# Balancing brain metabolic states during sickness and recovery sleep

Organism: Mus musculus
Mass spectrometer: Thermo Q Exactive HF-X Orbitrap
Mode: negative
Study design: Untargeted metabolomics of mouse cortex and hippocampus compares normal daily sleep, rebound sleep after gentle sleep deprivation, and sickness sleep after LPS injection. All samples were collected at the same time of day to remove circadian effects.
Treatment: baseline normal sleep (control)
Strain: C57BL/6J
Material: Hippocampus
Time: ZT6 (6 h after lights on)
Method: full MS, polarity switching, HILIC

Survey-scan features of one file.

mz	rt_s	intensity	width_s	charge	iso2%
89.0243	1125	1.1e6	24	-	-
161.0454	1125	7.7e5	5	-	-
372.8901	1125	5.9e5	149	-	-
179.0559	1126	8.6e5	8	-	-
174.9760	1126	7.0e5	19	-	-
174.9395	1126	4.8e5	6	-	-
374.8784	1129	1.7e6	100	1	-
174.9522	1129	1.0e6	20	-	-
117.0192	1129	3.2e5	44	-	-
115.0763	1131	4.4e6	11	-	-
138.0195	1131	3.5e6	8	-	-
392.8768	1131	1.4e6	144	-	-
174.9610	1131	9.6e5	62	-	-
216.9251	1131	9.2e5	73	-	-
116.9284	1131	7.7e5	14	-	-
101.0607	1132	4.0e6	20	-	-
143.1076	1132	3.0e6	10	-	-
78.9590	1132	2.9e6	9	-	-
234.9357	1132	1.6e6	114	-	-
89.0243	1132	1.1e6	10	-	-
179.0559	1132	9.1e5	14	1	-
94.9929	1132	7.5e5	11	-	-
550.8426	1132	5.7e5	82	-	-
112.0515	1133	1.6e6	12	-	-
214.9365	1133	9.3e5	14	-	-
174.9390	1135	5.2e5	12	-	-
174.9527	1136	7.8e5	5	-	-
78.9590	1138	2.6e6	8	-	-
129.0920	1138	2.3e6	14	-	-
84.0090	1138	1.3e6	9	-	-
121.0294	1139	4.0e6	16	-	-
138.0195	1139	3.5e6	6	-	-
87.0451	1139	3.0e6	27	-	-
143.1076	1139	2.9e6	5	-	-
115.0763	1141	4.4e6	10	-	-
174.9526	1141	5.0e5	10	-	-
138.0195	1142	3.5e6	6	-	-
234.9233	1144	1.7e6	11	-	-
109.0406	1144	8.1e5	29	-	-
98.0246	1144	5.6e5	83	-	-
94.9806	1147	4.4e6	8	-	-
84.0090	1147	1.1e6	5	-	-
94.9929	1147	8.9e5	18	-	-
138.0195	1148	3.5e6	6	-	-
179.0560	1148	8.3e5	45	-	-
96.9600	1148	3.1e5	15	-	-
157.1232	1149	3.7e6	11	-	-
234.9233	1149	2.5e6	6	-	-
101.0607	1150	3.8e6	21	-	-
143.1076	1150	2.7e6	6	-	-
196.9385	1150	2.6e6	50	-	-
255.2329	1150	1.9e6	6	-	-
265.1478	1150	1.4e6	5	-	-
283.2641	1150	1.4e6	5	-	-
394.8843	1150	3.1e5	22	-	-
252.9339	1151	1.1e6	24	-	-
91.0221	1152	4.1e6	7	-	-
116.9284	1152	3.8e6	9	-	-
194.9057	1152	2.8e6	9	-	-
121.0294	1153	3.6e6	6	-	-
219.1753	1153	3.2e6	11	-	-
255.2329	1153	2.5e6	68	-	-
311.1686	1153	7.9e5	13	1	-
325.1841	1153	7.7e5	13	1	7
339.1997	1153	4.1e5	13	1	-
235.1212	1155	2.9e5	13	-	-
115.0400	1156	7.5e5	9	-	-
156.9460	1157	4.5e6	8	-	-
87.0451	1157	2.9e6	6	-	-
129.0920	1157	2.2e6	7	-	-
196.9385	1157	2.1e6	8	-	-
143.1076	1158	2.8e6	11	-	-
234.9233	1158	2.5e6	10	-	-
73.0294	1158	1.7e6	9	-	-
84.0090	1158	1.3e6	14	-	-
112.0515	1158	1.2e6	8	-	-
330.9112	1158	4.0e5	18	1	-
115.0763	1159	4.4e6	9	-	-
121.0294	1159	3.8e6	15	-	-
93.0345	1159	3.4e6	16	-	-
129.0920	1160	2.2e6	5	-	-
170.9968	1160	4.0e5	32	-	-
248.9732	1163	1.2e6	10	-	-
205.1597	1163	6.4e5	13	1	-
105.9358	1163	4.9e5	22	-	-
233.1910	1163	3.3e5	9	1	-
91.0220	1164	4.5e6	28	-	-
115.0764	1164	4.3e6	5	-	-
87.0451	1164	3.0e6	8	-	-
96.9695	1164	2.0e6	24	-	-
112.0515	1165	1.3e6	7	-	-
151.0399	1165	6.3e5	94	-	-
172.9578	1166	7.3e5	59	-	-
166.9935	1169	1.0e6	15	-	-
138.0195	1171	3.5e6	49	-	-
93.0345	1171	3.5e6	21	-	-
194.9057	1171	3.4e6	18	-	-
129.0920	1171	2.3e6	18	-	-
195.9057	1171	5.2e5	59	-	-
101.0607	1172	3.9e6	16	-	-
73.0294	1172	1.9e6	25	-	-
112.0515	1172	1.3e6	8	-	-
351.3109	1172	6.7e5	50	-	-
78.9590	1172	6.1e5	39	-	-
115.0763	1173	4.3e6	9	-	-
141.0111	1173	4.3e5	10	1	28
117.9285	1174	7.0e5	44	-	-
194.9057	1180	3.0e6	13	-	-
272.8831	1181	6.0e5	47	-	-
95.9801	1181	4.3e5	21	-	-
112.0515	1182	1.3e6	28	-	-
121.0293	1184	3.9e6	6	-	-
87.0451	1184	2.9e6	18	-	-
135.9449	1184	1.4e6	25	-	-
96.9695	1186	2.0e6	39	-	-
174.0406	1186	1.9e6	18	-	-
84.0090	1186	1.2e6	12	-	-
76.9700	1187	3.6e5	44	-	-
114.9340	1187	3.0e5	84	-	-
233.8715	1188	6.1e5	47	-	-
93.0345	1190	3.3e6	5	-	-
117.9286	1195	6.6e5	9	-	-
93.0345	1198	3.4e6	22	-	-
143.1076	1198	3.0e6	38	-	-
106.0409	1198	5.8e5	13	1	-
174.0406	1199	2.2e6	14	-	-
112.9856	1202	6.3e5	10	-	-
121.0294	1203	3.8e6	30	-	-
143.1076	1204	3.1e6	18	-	-
117.9286	1204	5.6e5	6	-	-
101.0607	1205	4.1e6	10	-	-
87.0451	1205	3.1e6	20	-	-
73.0294	1205	1.9e6	33	-	-
84.0090	1205	1.1e6	17	-	-
166.9935	1205	1.1e6	28	-	-
133.0141	1205	4.8e5	155	-	-
76.9700	1206	3.6e5	92	-	-
138.0195	1208	3.4e6	18	-	-
112.0515	1210	1.4e6	10	-	-
174.0406	1214	2.5e6	15	-	-
116.9284	1217	4.1e6	21	-	-
87.0451	1219	3.1e6	8	-	-
112.0515	1219	1.3e6	5	-	-
174.0406	1220	2.8e6	18	-	-
152.0352	1220	4.8e5	29	-	-
121.0294	1223	4.0e6	8	-	-
93.0345	1223	3.6e6	6	-	-
84.0090	1223	1.1e6	30	-	-
101.0607	1224	4.1e6	13	-	-
87.0451	1224	3.2e6	7	-	-
143.1076	1224	3.1e6	15	-	-
255.2329	1224	2.6e6	15	-	-
129.0920	1224	2.4e6	45	-	-
78.9590	1224	4.3e5	133	-	-
121.0293	1225	4.1e6	13	-	-
138.0195	1225	3.6e6	15	-	-
73.0294	1225	2.0e6	15	-	-
112.0515	1225	1.2e6	18	-	-
166.9935	1227	1.2e6	28	-	-
89.0244	1227	1.0e6	42	1	-
93.0345	1232	3.5e6	8	-	-
116.9284	1233	3.5e6	5	-	-
129.0920	1234	2.5e6	21	-	-
85.0294	1234	5.0e5	23	-	-
138.0195	1236	3.5e6	8	-	-
143.1076	1236	3.2e6	8	-	-
116.9284	1236	3.1e6	13	-	-
93.0345	1237	3.5e6	6	-	-
96.9695	1239	1.7e6	8	-	-
107.0362	1239	6.4e5	5	-	-
132.0566	1239	3.7e5	5	-	-
136.0515	1239	3.5e5	5	-	-
148.0515	1239	3.2e5	5	-	-
121.0518	1239	3.0e5	8	-	-
112.0515	1241	1.1e6	10	-	-
174.0406	1243	2.6e6	10	-	-
121.0294	1248	3.9e6	22	-	-
174.0406	1248	2.6e6	8	-	-
96.9695	1248	1.7e6	7	-	-
85.0294	1248	6.3e5	9	-	-
101.0607	1249	4.3e6	16	-	-
138.0195	1249	3.5e6	8	-	-
87.0451	1249	3.4e6	21	-	-
106.0409	1249	2.1e6	6	-	-
73.0294	1249	1.9e6	18	-	-
152.0351	1249	4.8e5	13	-	-
121.0293	1250	3.9e6	6	-	-
93.0345	1250	3.6e6	11	-	-
255.2328	1250	3.0e6	18	-	-
116.9284	1250	2.7e6	7	-	-
166.9935	1250	1.2e6	25	1	-
84.0090	1250	1.1e6	33	-	-
112.0515	1252	1.2e6	5	-	-
87.0450	1254	3.3e6	3	-	-
126.0307	1255	5.9e5	89	-	-
112.0515	1257	1.2e6	8	-	-
107.0362	1259	1.1e6	5	-	-
132.0566	1259	6.4e5	5	-	-
121.0518	1259	5.5e5	5	-	-
163.0620	1259	4.8e5	5	-	-
